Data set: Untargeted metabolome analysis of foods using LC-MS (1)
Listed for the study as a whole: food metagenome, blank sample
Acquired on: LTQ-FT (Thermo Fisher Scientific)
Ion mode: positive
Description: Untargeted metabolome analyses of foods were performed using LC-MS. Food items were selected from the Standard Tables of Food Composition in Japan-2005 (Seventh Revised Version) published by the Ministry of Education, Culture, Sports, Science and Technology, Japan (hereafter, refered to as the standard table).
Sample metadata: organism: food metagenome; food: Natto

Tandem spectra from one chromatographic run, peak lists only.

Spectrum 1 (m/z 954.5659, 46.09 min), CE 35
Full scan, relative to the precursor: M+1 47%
(351.3495 : 0.05); (464.3956 : 0.04)
(563.3986 : 0.05); (629.4326 : 0.94)
(630.4438 : 0.26); (648.5012 : 0.03)
(676.4774 : 1.00); (677.4698 : 0.33)
(742.4037 : 0.13); (743.4921 : 0.04)

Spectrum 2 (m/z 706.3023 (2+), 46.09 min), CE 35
(583.5582 : 0.11); (632.1882 : 0.20)
(641.0872 : 1.00); (642.0283 : 0.20)
(683.7446 : 0.32); (684.5565 : 0.10)
(688.9529 : 0.12); (692.6639 : 0.19)
(697.6542 : 0.70); (698.4843 : 0.14)

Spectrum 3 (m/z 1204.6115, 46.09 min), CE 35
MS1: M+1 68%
(689.3311 : 0.08); (774.2461 : 0.17)
(802.4016 : 0.17); (887.2898 : 0.49)
(905.3556 : 0.17); (982.5171 : 0.08)
(1000.4161 : 0.97); (1001.5244 : 0.14)
(1018.4376 : 1.00); (1019.5001 : 0.14)

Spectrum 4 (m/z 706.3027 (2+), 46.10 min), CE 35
(583.4166 : 0.12); (632.2162 : 0.23)
(633.1145 : 0.11); (641.0617 : 1.00)
(650.1011 : 0.11); (659.7737 : 0.09)
(683.7524 : 0.41); (688.7830 : 0.19)
(692.4444 : 0.14); (697.5970 : 0.74)

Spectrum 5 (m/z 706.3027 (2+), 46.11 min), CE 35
(632.1995 : 0.18); (633.0886 : 0.12)
(641.0284 : 1.00); (641.9934 : 0.19)
(649.9769 : 0.11); (683.6691 : 0.25)
(688.7452 : 0.15); (693.1554 : 0.10)
(697.3720 : 0.37); (698.1120 : 0.41)

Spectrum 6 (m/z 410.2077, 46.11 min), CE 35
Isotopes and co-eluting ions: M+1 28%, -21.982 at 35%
(119.9488 : 0.04); (166.0072 : 0.09)
(217.0413 : 0.42); (245.1014 : 1.00)
(263.0891 : 0.85); (279.0412 : 0.10)
(392.1646 : 0.11)

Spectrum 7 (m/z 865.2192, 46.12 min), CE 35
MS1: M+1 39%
(507.2785 : 0.35); (510.2596 : 0.22)
(623.3630 : 0.54); (719.5497 : 0.30)
(747.2194 : 0.27); (753.3463 : 0.21)
(839.4472 : 0.25); (848.4471 : 1.00)
(849.5259 : 0.53); (850.4915 : 0.41)

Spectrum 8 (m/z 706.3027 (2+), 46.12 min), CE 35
(583.5188 : 0.12); (632.1891 : 0.17)
(641.0981 : 1.00); (641.9075 : 0.24)
(683.7602 : 0.21); (684.6248 : 0.17)
(688.8044 : 0.12); (692.6022 : 0.19)
(697.6005 : 0.99); (698.6207 : 0.30)

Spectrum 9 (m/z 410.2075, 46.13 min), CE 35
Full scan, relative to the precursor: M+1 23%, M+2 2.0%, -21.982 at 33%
(166.0865 : 0.10); (217.0728 : 0.36)
(245.0287 : 1.00); (251.1655 : 0.03)
(263.1774 : 0.76); (278.9985 : 0.14)
(392.2913 : 0.10)

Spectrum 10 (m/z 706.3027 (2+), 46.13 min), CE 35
(583.5279 : 0.15); (632.5020 : 0.25)
(641.0585 : 1.00); (642.0291 : 0.25)
(683.8392 : 0.23); (684.5270 : 0.17)
(689.1142 : 0.15); (692.6287 : 0.18)
(697.6533 : 0.87); (698.4774 : 0.27)

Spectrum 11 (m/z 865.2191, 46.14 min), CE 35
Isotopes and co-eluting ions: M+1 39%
(430.3946 : 0.30); (506.4172 : 0.46)
(507.2151 : 0.37); (623.4160 : 0.46)
(640.4001 : 1.00); (718.4223 : 0.31)
(748.3312 : 0.25); (822.7899 : 0.26)
(848.3289 : 0.74); (849.4929 : 0.51)

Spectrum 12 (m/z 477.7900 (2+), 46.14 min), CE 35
(156.0794 : 0.20); (213.1294 : 0.17)
(265.1918 : 0.21); (279.2451 : 0.20)
(312.1699 : 0.24); (319.2290 : 0.60)
(329.1324 : 0.42); (347.0712 : 1.00)
(629.4833 : 0.58); (676.4595 : 0.56)

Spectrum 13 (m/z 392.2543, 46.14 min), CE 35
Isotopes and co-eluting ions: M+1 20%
(199.1319 : 0.12); (227.0269 : 0.83)
(233.0375 : 0.15); (261.0439 : 1.00)
(279.2106 : 0.04); (374.1406 : 0.08)
(375.2507 : 0.17)

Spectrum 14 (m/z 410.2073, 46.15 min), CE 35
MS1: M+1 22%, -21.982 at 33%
(166.1167 : 0.08); (217.1108 : 0.38)
(245.0280 : 1.00); (263.1826 : 0.78)
(278.9599 : 0.12); (392.2254 : 0.11)

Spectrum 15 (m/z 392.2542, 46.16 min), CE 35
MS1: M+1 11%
(199.1409 : 0.15); (227.0110 : 0.97)
(233.0644 : 0.12); (261.0577 : 1.00)
(279.2537 : 0.04); (374.2371 : 0.06)
(375.3109 : 0.07)

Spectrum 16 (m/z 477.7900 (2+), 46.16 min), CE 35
(213.0405 : 0.19); (265.1204 : 0.31)
(279.2239 : 0.29); (312.2180 : 0.27)
(319.1967 : 0.66); (326.1995 : 0.23)
(329.1480 : 0.42); (347.0591 : 1.00)
(629.4623 : 0.74); (676.5069 : 0.88)

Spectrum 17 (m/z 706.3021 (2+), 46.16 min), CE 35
(583.4811 : 0.22); (632.2110 : 0.21)
(633.0790 : 0.25); (640.8765 : 0.79)
(641.5997 : 0.70); (683.7341 : 0.31)
(684.5932 : 0.22); (692.6513 : 0.18)
(697.6528 : 1.00); (698.6053 : 0.32)

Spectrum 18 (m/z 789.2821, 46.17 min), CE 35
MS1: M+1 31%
(433.2350 : 1.00); (602.3426 : 0.51)
(639.3444 : 0.52); (657.4405 : 0.55)
(662.8377 : 0.47); (676.7036 : 0.84)
(697.4576 : 0.57); (744.7430 : 0.67)
(770.4952 : 0.65); (771.4675 : 0.47)

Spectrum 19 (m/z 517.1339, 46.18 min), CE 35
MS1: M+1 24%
(255.0490 : 1.00)

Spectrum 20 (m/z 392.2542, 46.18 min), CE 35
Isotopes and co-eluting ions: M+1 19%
(199.1493 : 0.15); (227.0300 : 1.00)
(233.1874 : 0.08); (261.1142 : 0.81)
(279.2511 : 0.04); (374.0684 : 0.05)

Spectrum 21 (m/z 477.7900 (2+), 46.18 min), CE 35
(156.0956 : 0.18); (213.0998 : 0.14)
(265.0999 : 0.38); (279.2228 : 0.17)
(312.1139 : 0.32); (319.1315 : 0.59)
(329.2372 : 0.33); (347.0983 : 1.00)
(629.5049 : 0.49); (676.5244 : 0.53)

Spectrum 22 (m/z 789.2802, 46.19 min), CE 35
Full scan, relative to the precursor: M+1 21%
(574.2441 : 0.35); (639.1855 : 0.25)
(657.4980 : 0.54); (676.7384 : 0.97)
(744.4865 : 0.24); (745.3828 : 0.26)
(770.5286 : 1.00); (771.7645 : 0.54)
(779.3199 : 0.23); (780.2471 : 0.25)

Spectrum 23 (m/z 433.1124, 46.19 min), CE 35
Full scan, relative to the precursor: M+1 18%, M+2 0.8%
(271.1641 : 0.51); (272.1221 : 1.00)
(273.1127 : 0.20)

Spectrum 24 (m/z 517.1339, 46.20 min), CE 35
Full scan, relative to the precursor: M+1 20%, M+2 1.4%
(255.0576 : 1.00)

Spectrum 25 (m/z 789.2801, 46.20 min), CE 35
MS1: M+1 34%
(545.2973 : 0.41); (574.2729 : 0.31)
(602.4272 : 0.35); (657.3033 : 0.69)
(676.5446 : 1.00); (711.6612 : 0.34)
(714.5714 : 0.58); (744.7291 : 0.98)
(770.3902 : 0.92); (771.4899 : 1.00)

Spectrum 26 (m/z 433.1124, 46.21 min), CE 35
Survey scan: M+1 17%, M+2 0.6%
(271.1677 : 0.49); (272.0803 : 1.00)
(273.0712 : 0.20); (287.0662 : 0.03)

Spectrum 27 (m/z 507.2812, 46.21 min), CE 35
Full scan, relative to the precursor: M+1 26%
(229.0966 : 0.07); (279.2482 : 0.16)
(296.2174 : 0.09); (314.2341 : 0.49)
(342.1055 : 1.00); (376.2477 : 0.22)
(443.3863 : 0.07); (471.2054 : 0.08)
(488.3835 : 0.06); (489.2469 : 0.32)

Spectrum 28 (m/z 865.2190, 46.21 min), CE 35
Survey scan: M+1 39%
(410.2390 : 0.18); (430.2953 : 0.49)
(506.3389 : 0.20); (507.2230 : 0.18)
(640.3552 : 1.00); (735.4659 : 0.13)
(754.5417 : 0.11); (809.5673 : 0.14)
(848.4568 : 0.30); (849.3922 : 0.25)

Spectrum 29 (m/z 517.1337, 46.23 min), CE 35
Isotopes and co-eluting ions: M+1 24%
(255.0783 : 1.00)

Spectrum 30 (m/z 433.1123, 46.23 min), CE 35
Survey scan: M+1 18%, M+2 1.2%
(271.0889 : 1.00); (272.1936 : 0.13)

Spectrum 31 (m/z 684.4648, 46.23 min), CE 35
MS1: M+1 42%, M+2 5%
(260.1566 : 0.15); (326.1465 : 0.22)
(359.2428 : 0.23); (425.1692 : 0.56)
(440.3115 : 0.15); (458.3417 : 0.13)
(518.3033 : 0.14); (552.7397 : 0.23)
(553.3577 : 1.00); (666.3928 : 0.32)

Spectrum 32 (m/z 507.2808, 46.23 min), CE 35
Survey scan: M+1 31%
(263.1592 : 0.09); (279.1284 : 0.18)
(296.2318 : 0.12); (314.1360 : 0.52)
(342.0361 : 1.00); (375.3286 : 0.09)
(376.2902 : 0.16); (443.3153 : 0.12)
(471.2673 : 0.09); (489.3025 : 0.35)

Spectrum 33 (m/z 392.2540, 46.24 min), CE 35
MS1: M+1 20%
(199.9562 : 0.13); (206.0890 : 0.17)
(227.0368 : 0.44); (228.1105 : 1.00)
(234.2708 : 0.38); (261.1696 : 0.20)
(262.2598 : 0.48); (313.0777 : 0.22)
(347.2833 : 0.36); (376.2685 : 0.15)

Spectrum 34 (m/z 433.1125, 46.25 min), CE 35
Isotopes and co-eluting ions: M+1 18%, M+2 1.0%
(271.1041 : 1.00); (272.1959 : 0.17)

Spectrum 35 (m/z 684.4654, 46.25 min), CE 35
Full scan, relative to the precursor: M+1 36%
(260.2115 : 0.13); (326.1028 : 0.27)
(359.3533 : 0.17); (397.3241 : 0.16)
(425.2310 : 0.49); (518.2943 : 0.19)
(553.2820 : 1.00); (665.5255 : 0.13)
(666.4429 : 0.36); (667.4540 : 0.16)

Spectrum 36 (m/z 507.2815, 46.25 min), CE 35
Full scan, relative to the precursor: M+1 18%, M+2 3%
(263.1894 : 0.08); (279.0574 : 0.27)
(296.1675 : 0.13); (314.1257 : 0.69)
(342.2485 : 1.00); (376.2044 : 0.22)
(394.1378 : 0.09); (443.2936 : 0.16)
(471.4234 : 0.10); (489.3685 : 0.47)

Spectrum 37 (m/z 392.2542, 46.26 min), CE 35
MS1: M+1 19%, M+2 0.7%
(199.0819 : 0.20); (227.1513 : 0.88)
(228.0912 : 1.00); (255.2096 : 0.11)
(261.1509 : 0.56); (262.1273 : 0.90)
(330.3060 : 0.03); (375.2242 : 0.34)
(376.3570 : 0.07)

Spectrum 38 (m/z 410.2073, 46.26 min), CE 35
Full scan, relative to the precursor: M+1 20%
(166.0552 : 0.10); (167.1185 : 0.04)
(217.0687 : 0.35); (218.1768 : 0.14)
(245.0473 : 1.00); (246.1541 : 0.41)
(263.1009 : 0.66); (264.2294 : 0.32)
(392.1795 : 0.07); (393.1805 : 0.05)

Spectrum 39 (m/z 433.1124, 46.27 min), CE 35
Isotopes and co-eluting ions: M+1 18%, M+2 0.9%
(271.0894 : 1.00); (272.0999 : 0.26)

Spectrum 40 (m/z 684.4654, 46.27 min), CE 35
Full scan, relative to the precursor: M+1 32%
(260.1759 : 0.13); (326.1060 : 0.25)
(359.2161 : 0.21); (397.3331 : 0.14)
(425.2199 : 0.51); (440.2263 : 0.15)
(458.3596 : 0.10); (553.2584 : 1.00)
(666.4412 : 0.35); (667.5295 : 0.13)

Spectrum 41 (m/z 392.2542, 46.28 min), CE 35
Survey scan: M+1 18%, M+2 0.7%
(198.9900 : 0.10); (200.0229 : 0.12)
(227.0644 : 0.74); (228.0907 : 1.00)
(233.2884 : 0.08); (260.9379 : 0.06)
(262.0624 : 0.75); (348.8810 : 0.05)
(375.0930 : 0.18); (376.2790 : 0.19)

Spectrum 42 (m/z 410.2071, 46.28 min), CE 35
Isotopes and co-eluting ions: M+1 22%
(120.0901 : 0.03); (166.0863 : 0.07)
(217.0621 : 0.38); (218.1630 : 0.13)
(245.0450 : 1.00); (246.1136 : 0.33)
(263.1410 : 0.70); (264.1884 : 0.30)
(392.2071 : 0.08); (393.2683 : 0.08)

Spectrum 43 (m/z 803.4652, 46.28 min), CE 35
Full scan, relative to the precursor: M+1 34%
(471.0475 : 0.15); (497.3829 : 0.21)
(498.3821 : 0.18); (504.3975 : 1.00)
(532.3502 : 0.24); (533.5012 : 0.41)
(565.0435 : 0.12); (672.4869 : 0.29)
(767.5265 : 0.19); (785.3737 : 0.47)

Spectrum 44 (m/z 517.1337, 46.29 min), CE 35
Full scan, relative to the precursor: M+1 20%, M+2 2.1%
(255.0691 : 1.00); (256.0474 : 0.18)

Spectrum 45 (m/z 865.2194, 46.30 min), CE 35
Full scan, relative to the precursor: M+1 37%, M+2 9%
(410.3380 : 0.22); (506.2119 : 0.82)
(583.6373 : 0.22); (605.2632 : 0.23)
(699.5036 : 0.45); (733.3928 : 0.30)
(734.4788 : 0.25); (749.4871 : 0.23)
(846.4688 : 1.00); (847.3703 : 0.76)

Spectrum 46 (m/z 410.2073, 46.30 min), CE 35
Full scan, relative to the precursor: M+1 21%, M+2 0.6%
(166.0398 : 0.11); (217.0816 : 0.37)
(218.1032 : 0.09); (245.0809 : 1.00)
(246.0416 : 0.27); (263.1086 : 0.78)
(264.2182 : 0.23); (392.1972 : 0.08)
(393.2620 : 0.05)

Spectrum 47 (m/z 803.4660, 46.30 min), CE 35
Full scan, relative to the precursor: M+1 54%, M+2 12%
(373.2809 : 0.05); (487.3486 : 0.04)
(504.3131 : 1.00); (533.4464 : 0.05)
(603.4551 : 0.11); (654.3824 : 0.19)
(672.5033 : 0.28); (767.4918 : 0.08)
(785.3859 : 0.15)

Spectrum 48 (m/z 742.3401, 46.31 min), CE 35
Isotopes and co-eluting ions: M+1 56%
(412.2297 : 0.21); (541.1522 : 0.21)
(542.5389 : 0.30); (559.1307 : 0.32)
(560.2990 : 0.77); (577.3620 : 1.00)
(706.4184 : 0.12); (707.3707 : 0.14)
(724.5822 : 0.32); (725.4337 : 0.35)

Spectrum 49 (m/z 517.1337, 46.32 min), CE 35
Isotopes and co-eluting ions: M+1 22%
(255.1190 : 1.00); (256.1258 : 0.22)

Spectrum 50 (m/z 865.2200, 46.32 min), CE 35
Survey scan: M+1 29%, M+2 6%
(671.3867 : 0.48); (699.4946 : 0.91)
(733.4044 : 0.45); (763.6432 : 0.52)
(790.5766 : 0.95); (804.7980 : 0.61)
(812.5206 : 1.00); (818.7424 : 0.51)
(846.6910 : 0.57); (847.5825 : 0.48)

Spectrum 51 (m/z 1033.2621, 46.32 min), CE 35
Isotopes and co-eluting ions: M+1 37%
(846.3695 : 0.95); (902.6659 : 0.61)
(918.9697 : 0.53); (933.9324 : 0.91)
(941.2189 : 0.69); (951.6305 : 0.53)
(959.6836 : 0.52); (986.5320 : 0.57)
(995.8348 : 0.70); (1015.2338 : 1.00)

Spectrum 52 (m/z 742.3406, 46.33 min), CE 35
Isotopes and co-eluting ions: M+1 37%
(413.2122 : 0.22); (427.3121 : 0.11)
(532.2628 : 0.14); (542.2056 : 0.25)
(559.5005 : 0.33); (560.3258 : 0.61)
(577.2621 : 1.00); (627.5934 : 0.11)
(724.4881 : 0.30); (725.4830 : 0.41)

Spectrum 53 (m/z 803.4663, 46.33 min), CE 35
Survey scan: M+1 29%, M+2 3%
(373.2781 : 0.05); (504.2903 : 1.00)
(525.4515 : 0.04); (532.4243 : 0.05)
(533.3973 : 0.09); (603.3652 : 0.07)
(654.4406 : 0.16); (672.3994 : 0.30)
(767.5203 : 0.08); (785.3368 : 0.12)

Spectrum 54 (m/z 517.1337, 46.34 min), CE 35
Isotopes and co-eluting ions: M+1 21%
(255.0561 : 1.00); (256.0919 : 0.13)

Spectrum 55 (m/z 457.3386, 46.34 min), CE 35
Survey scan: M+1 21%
(213.0871 : 0.29); (227.1241 : 0.06)
(231.1043 : 0.07); (245.2173 : 0.93)
(281.1382 : 0.30); (326.0786 : 1.00)
(340.1065 : 0.21); (341.2198 : 0.07)
(411.2273 : 0.07); (439.3140 : 0.19)

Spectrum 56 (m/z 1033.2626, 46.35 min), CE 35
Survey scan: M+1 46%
(382.0885 : 0.40); (463.4033 : 0.31)
(502.8442 : 0.31); (637.1500 : 0.29)
(780.2575 : 0.29); (871.5530 : 0.37)
(895.2975 : 0.57); (919.1660 : 1.00)
(1010.6387 : 0.61); (1016.6049 : 0.45)

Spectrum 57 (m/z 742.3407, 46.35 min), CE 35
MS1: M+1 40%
(411.8345 : 0.12); (427.3215 : 0.10)
(464.3770 : 0.09); (532.2621 : 0.11)
(542.3685 : 0.25); (559.2944 : 0.26)
(560.3486 : 0.42); (577.3783 : 1.00)
(724.3316 : 0.26); (725.3910 : 0.35)

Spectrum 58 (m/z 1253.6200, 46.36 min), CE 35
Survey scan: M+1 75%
(778.1154 : 0.68); (974.4202 : 0.63)
(1023.4125 : 0.72); (1044.4612 : 0.62)
(1048.7407 : 0.58); (1073.7695 : 0.62)
(1078.1816 : 1.00); (1199.6277 : 0.65)
(1234.4814 : 0.86); (1235.4017 : 0.79)

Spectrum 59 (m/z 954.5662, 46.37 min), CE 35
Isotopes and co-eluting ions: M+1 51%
(351.3215 : 0.04); (464.3212 : 0.03)
(563.3408 : 0.06); (629.4009 : 0.97)
(648.5466 : 0.05); (676.4196 : 1.00)
(742.5136 : 0.10)

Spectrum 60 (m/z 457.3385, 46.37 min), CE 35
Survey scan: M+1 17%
(185.1417 : 0.03); (213.0045 : 0.41)
(227.0345 : 0.03); (231.2063 : 0.05)
(245.1945 : 1.00); (281.1350 : 0.24)
(326.0937 : 0.95); (340.1193 : 0.10)
(411.3330 : 0.07); (439.2043 : 0.27)

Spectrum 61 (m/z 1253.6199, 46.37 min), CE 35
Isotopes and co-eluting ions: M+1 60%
(1010.3346 : 0.45); (1012.0914 : 0.68)
(1050.5494 : 0.49); (1065.4296 : 0.76)
(1100.2942 : 0.65); (1150.4944 : 0.81)
(1154.1624 : 0.44); (1231.8613 : 0.61)
(1234.6099 : 0.85); (1235.4745 : 1.00)

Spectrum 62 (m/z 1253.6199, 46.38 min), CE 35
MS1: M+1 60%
(643.3767 : 0.60); (956.5035 : 0.71)
(974.5288 : 1.00); (1069.7944 : 0.68)
(1087.4829 : 0.64); (1141.1173 : 0.76)
(1192.3688 : 0.58); (1216.8350 : 0.73)
(1232.6880 : 0.70); (1236.2471 : 0.91)

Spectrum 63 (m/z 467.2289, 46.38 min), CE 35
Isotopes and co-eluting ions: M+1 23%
(263.1350 : 1.00); (370.0293 : 0.06)
(457.9721 : 0.03)

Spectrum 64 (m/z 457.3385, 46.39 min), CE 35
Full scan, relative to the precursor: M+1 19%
(185.1222 : 0.04); (213.1091 : 0.37)
(231.2369 : 0.05); (245.1587 : 1.00)
(281.1901 : 0.26); (326.0670 : 0.98)
(340.1571 : 0.05); (341.0560 : 0.04)
(411.2742 : 0.08); (439.2654 : 0.22)

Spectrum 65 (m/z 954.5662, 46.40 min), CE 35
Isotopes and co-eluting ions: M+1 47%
(351.2377 : 0.04); (464.3555 : 0.05)
(563.5089 : 0.05); (629.3892 : 0.90)
(648.5682 : 0.04); (676.4490 : 1.00)
(742.4601 : 0.10)

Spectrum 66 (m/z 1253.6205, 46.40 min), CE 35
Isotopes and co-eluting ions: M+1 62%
(974.7410 : 0.40); (976.5719 : 0.38)
(977.4824 : 0.61); (1067.8232 : 0.59)
(1138.3757 : 0.36); (1166.4088 : 0.44)
(1191.6245 : 0.37); (1218.4409 : 0.54)
(1234.6587 : 0.81); (1235.7377 : 1.00)

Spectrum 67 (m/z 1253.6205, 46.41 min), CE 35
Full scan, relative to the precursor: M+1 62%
(547.3519 : 0.47); (938.3063 : 0.40)
(941.3768 : 0.51); (993.1749 : 0.35)
(1055.5321 : 0.37); (1091.2986 : 0.46)
(1154.6162 : 0.37); (1162.8572 : 0.39)
(1194.1418 : 1.00); (1204.1328 : 0.45)

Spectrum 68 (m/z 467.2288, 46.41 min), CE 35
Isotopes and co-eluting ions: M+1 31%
(263.1830 : 1.00); (449.2343 : 0.04)

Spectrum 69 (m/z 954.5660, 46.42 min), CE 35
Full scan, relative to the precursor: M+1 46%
(351.2584 : 0.05); (464.4026 : 0.05)
(563.4560 : 0.06); (629.4280 : 0.95)
(648.5954 : 0.04); (676.4666 : 1.00)
(742.3954 : 0.12)

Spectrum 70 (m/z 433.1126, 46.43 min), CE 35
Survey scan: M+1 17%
(271.0542 : 1.00)

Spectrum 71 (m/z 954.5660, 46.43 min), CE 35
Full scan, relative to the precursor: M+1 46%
(351.2064 : 0.06); (464.3093 : 0.04)
(563.3513 : 0.05); (629.4305 : 0.97)
(630.4590 : 0.37); (648.4780 : 0.03)
(676.5037 : 1.00); (677.5319 : 0.40)
(742.4036 : 0.13); (743.3812 : 0.06)

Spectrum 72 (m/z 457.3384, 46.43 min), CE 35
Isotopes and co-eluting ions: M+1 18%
(213.0703 : 0.29); (245.1312 : 0.97)
(246.1431 : 0.12); (281.1526 : 0.23)
(282.2863 : 0.05); (326.0957 : 1.00)
(327.1804 : 0.17); (411.2152 : 0.06)
(439.2293 : 0.28); (440.2178 : 0.06)

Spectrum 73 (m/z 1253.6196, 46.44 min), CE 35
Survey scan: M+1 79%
(974.6108 : 0.64); (975.8207 : 0.33)
(994.5619 : 0.62); (1087.4452 : 1.00)
(1105.1458 : 0.58); (1131.4591 : 0.36)
(1218.1898 : 0.34); (1235.6006 : 0.58)
(1236.4375 : 0.69); (1237.4734 : 0.62)

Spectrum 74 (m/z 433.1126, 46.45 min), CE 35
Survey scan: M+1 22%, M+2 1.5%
(271.0849 : 1.00)

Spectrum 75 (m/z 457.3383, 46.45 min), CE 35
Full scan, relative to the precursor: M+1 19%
(213.0481 : 0.30); (214.1031 : 0.04)
(245.1474 : 1.00); (246.1662 : 0.14)
(281.1436 : 0.22); (326.1008 : 0.99)
(327.1166 : 0.18); (411.2254 : 0.06)
(439.1983 : 0.23); (440.1774 : 0.07)

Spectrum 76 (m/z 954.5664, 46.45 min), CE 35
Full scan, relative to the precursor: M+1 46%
(351.2594 : 0.07); (464.3376 : 0.05)
(563.4178 : 0.08); (629.4533 : 0.89)
(630.4183 : 0.77); (648.4519 : 0.04)
(676.4883 : 1.00); (677.5474 : 0.81)
(742.4080 : 0.08); (743.4539 : 0.11)

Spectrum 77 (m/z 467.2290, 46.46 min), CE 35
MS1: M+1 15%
(260.9305 : 0.04); (263.1758 : 1.00)
(384.2508 : 0.03); (449.3140 : 0.05)

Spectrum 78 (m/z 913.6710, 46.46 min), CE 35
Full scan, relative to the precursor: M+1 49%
(447.2082 : 0.51); (554.4471 : 0.45)
(621.7896 : 0.56); (731.4785 : 0.45)
(765.3682 : 0.91); (766.5589 : 0.71)
(847.7921 : 0.55); (892.3689 : 0.77)
(895.3719 : 1.00); (896.6183 : 0.54)

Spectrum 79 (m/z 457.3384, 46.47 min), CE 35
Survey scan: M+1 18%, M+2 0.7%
(213.0622 : 0.28); (245.1711 : 1.00)
(246.2467 : 0.07); (281.1562 : 0.19)
(326.1108 : 0.94); (327.1634 : 0.08)
(411.2324 : 0.06); (439.1805 : 0.24)
(440.2268 : 0.05)

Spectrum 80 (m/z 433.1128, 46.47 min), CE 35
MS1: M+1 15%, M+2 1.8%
(271.0691 : 1.00)

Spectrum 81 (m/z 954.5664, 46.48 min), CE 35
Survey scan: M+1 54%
(351.3047 : 0.07); (464.3763 : 0.04)
(563.4017 : 0.07); (564.4480 : 0.04)
(629.4581 : 1.00); (630.5388 : 0.63)
(676.5007 : 0.91); (677.4660 : 0.71)
(742.4230 : 0.10); (743.3765 : 0.08)

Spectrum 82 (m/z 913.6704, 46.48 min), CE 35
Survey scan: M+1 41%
(595.3782 : 0.48); (711.4699 : 0.42)
(734.3682 : 0.33); (756.2868 : 0.51)
(773.8942 : 0.43); (782.1618 : 0.47)
(830.0628 : 1.00); (833.5225 : 0.49)
(847.2610 : 0.94); (848.1388 : 0.61)

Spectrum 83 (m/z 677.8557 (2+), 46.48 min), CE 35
(568.9382 : 1.00); (590.8522 : 0.11)
(619.3707 : 0.06); (650.5091 : 0.08)
(705.4747 : 0.11); (763.5807 : 0.06)
(910.4526 : 0.05); (1033.5200 : 0.14)
(1136.7024 : 0.06); (1180.6935 : 0.08)

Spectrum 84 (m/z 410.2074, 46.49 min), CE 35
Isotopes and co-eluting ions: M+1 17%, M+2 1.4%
(165.9972 : 0.11); (217.0428 : 0.37)
(245.0108 : 1.00); (263.1441 : 0.79)
(392.2241 : 0.09)

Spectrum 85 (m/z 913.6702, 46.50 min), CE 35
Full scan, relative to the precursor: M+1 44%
(584.5310 : 0.35); (594.4720 : 0.51)
(595.2682 : 0.26); (596.5331 : 0.39)
(612.5452 : 0.32); (630.2422 : 0.37)
(685.8023 : 0.28); (838.0661 : 0.85)
(847.3277 : 1.00); (895.6752 : 0.37)

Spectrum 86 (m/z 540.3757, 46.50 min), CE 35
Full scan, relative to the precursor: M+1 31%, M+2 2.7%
(215.1978 : 0.16); (229.1098 : 1.00)
(310.1301 : 0.06); (328.1617 : 0.17)
(342.1672 : 0.39); (375.1205 : 0.12)
(381.4147 : 0.05); (409.2770 : 0.17)
(522.3347 : 0.25); (523.3270 : 0.06)

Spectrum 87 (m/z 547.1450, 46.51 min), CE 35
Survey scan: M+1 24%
(285.1267 : 1.00); (414.3137 : 0.04)
(415.2078 : 0.15); (493.9488 : 0.06)
(528.2708 : 0.06)

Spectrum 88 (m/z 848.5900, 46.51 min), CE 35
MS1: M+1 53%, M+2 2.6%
(553.5047 : 0.48); (710.7696 : 0.36)
(717.4009 : 1.00); (734.6624 : 0.53)
(774.4720 : 0.93); (777.1630 : 0.56)
(783.4191 : 0.99); (785.1180 : 0.55)
(792.4915 : 0.37); (830.6209 : 0.75)

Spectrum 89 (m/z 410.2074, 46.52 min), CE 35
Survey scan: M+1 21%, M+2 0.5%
(165.9803 : 0.09); (217.1342 : 0.39)
(245.0941 : 1.00); (263.1732 : 0.81)
(392.2766 : 0.11)

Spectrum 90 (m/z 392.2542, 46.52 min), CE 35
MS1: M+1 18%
(199.1487 : 0.20); (227.0188 : 1.00)
(261.1239 : 0.04)

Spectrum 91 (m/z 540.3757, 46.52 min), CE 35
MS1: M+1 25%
(215.1676 : 0.15); (229.1024 : 1.00)
(263.1479 : 0.06); (312.2533 : 0.07)
(328.2844 : 0.10); (342.2112 : 0.39)
(375.1749 : 0.10); (381.2874 : 0.06)
(409.3311 : 0.17); (522.3310 : 0.24)

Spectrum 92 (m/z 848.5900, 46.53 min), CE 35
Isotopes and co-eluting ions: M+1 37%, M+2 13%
(716.9831 : 0.28); (725.9789 : 0.38)
(756.9075 : 0.68); (774.5098 : 0.34)
(783.4786 : 1.00); (784.2678 : 0.23)
(792.6088 : 0.34); (826.0848 : 0.21)
(831.1769 : 0.69); (840.0661 : 0.19)

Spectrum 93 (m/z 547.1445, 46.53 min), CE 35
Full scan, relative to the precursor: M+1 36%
(285.0930 : 1.00); (415.1274 : 0.12)
(528.2342 : 0.03)

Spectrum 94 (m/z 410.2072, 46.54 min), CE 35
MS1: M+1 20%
(120.0509 : 0.03); (165.9940 : 0.10)
(217.1180 : 0.37); (245.0414 : 1.00)
(263.2237 : 0.86); (392.2074 : 0.12)

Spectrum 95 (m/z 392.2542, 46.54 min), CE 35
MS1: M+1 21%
(199.1388 : 0.20); (227.0530 : 1.00)
(261.0032 : 0.05)

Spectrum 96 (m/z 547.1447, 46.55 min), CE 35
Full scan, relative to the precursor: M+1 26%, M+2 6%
(285.0988 : 1.00); (415.1442 : 0.11)
(528.2925 : 0.04)

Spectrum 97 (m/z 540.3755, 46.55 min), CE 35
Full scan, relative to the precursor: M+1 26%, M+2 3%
(215.1671 : 0.15); (229.1821 : 1.00)
(312.1942 : 0.06); (328.3188 : 0.12)
(342.2596 : 0.48); (375.1243 : 0.10)
(381.3187 : 0.10); (409.1752 : 0.26)
(522.3020 : 0.40); (523.2801 : 0.07)

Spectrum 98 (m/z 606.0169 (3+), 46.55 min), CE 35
(440.1961 : 0.04); (475.4073 : 0.07)
(524.7750 : 0.14); (562.4376 : 1.00)
(587.2988 : 0.05); (588.3427 : 0.10)
(680.4391 : 0.04); (737.1387 : 0.20)
(786.6424 : 0.86); (843.1848 : 0.79)

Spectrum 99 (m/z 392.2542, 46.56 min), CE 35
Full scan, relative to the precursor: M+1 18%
(199.1513 : 0.22); (227.0019 : 1.00)
(261.1127 : 0.06)

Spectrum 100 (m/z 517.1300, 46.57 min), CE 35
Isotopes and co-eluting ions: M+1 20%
(255.0456 : 1.00)
